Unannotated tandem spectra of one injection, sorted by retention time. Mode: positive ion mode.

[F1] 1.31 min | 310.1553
215.117 33
213.103 100
197.109 26
183.087 20
136.046 27
129.073 36
113.036 20
110.035 21
98.025 24
84.043 25

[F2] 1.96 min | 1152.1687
949.209 11
922.013 9
591.285 10
245.073 8
233.136 9
232.153 21
231.151 100
230.080 8
229.135 29
226.093 8

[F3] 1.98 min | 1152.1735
922.003 9
724.249 8
584.210 8
312.127 8
303.099 8
242.035 8
232.153 23
231.151 100
229.135 21
215.124 8

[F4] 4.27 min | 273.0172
245.095 14
169.054 12
144.017 100
129.965 19
116.019 25
111.953 11
106.032 10
89.001 21
59.934 13
55.003 11

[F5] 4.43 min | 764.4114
487.245 15
486.242 67
465.241 25
301.161 20
300.157 100
279.151 18
272.159 45
255.132 24
159.067 30
129.088 15

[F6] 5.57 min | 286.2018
286.201 100
213.189 10
186.066 13
184.053 19
183.044 8
173.058 23
172.051 41
159.069 9
159.042 68
102.058 9

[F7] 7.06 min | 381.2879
337.271 41
263.086 46
227.147 47
203.116 43
187.068 48
178.075 41
158.161 70
137.031 43
110.025 41
109.067 100

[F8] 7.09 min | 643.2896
643.289 100
641.514 20
640.503 13
581.384 16
510.186 10
474.273 14
370.168 11
176.952 10
133.059 10
126.942 12

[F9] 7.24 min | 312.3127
312.313 100
310.280 10
270.120 9
256.246 16
231.118 10
227.111 9
190.082 12
148.060 9
96.056 9
88.039 11

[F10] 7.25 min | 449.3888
449.388 100
425.330 35
408.321 19
407.319 17
256.250 24
242.269 15
228.213 50
200.177 24
187.010 32
88.038 26

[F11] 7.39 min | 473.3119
417.245 9
362.186 20
361.181 100
312.253 12
306.121 15
305.118 67
250.055 8
249.051 20
153.025 7
98.133 7

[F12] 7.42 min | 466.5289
466.529 100
354.338 3
270.327 4
270.261 3
243.271 3
242.268 5
241.194 3
239.177 3
135.092 3
127.043 3

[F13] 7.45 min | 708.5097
669.234 32
667.235 84
663.453 100
608.388 54
607.386 97
552.328 31
551.321 57
495.257 26
185.056 24
184.050 67

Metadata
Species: Homo sapiens
Mass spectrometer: maXis
Sample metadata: method: C18 reversed-phase, positive ESI, maXis qTOF; material: sputum
Dataset: Cross Sectional CF Sputum Samples
Keywords: cystic fibrosis, sputum
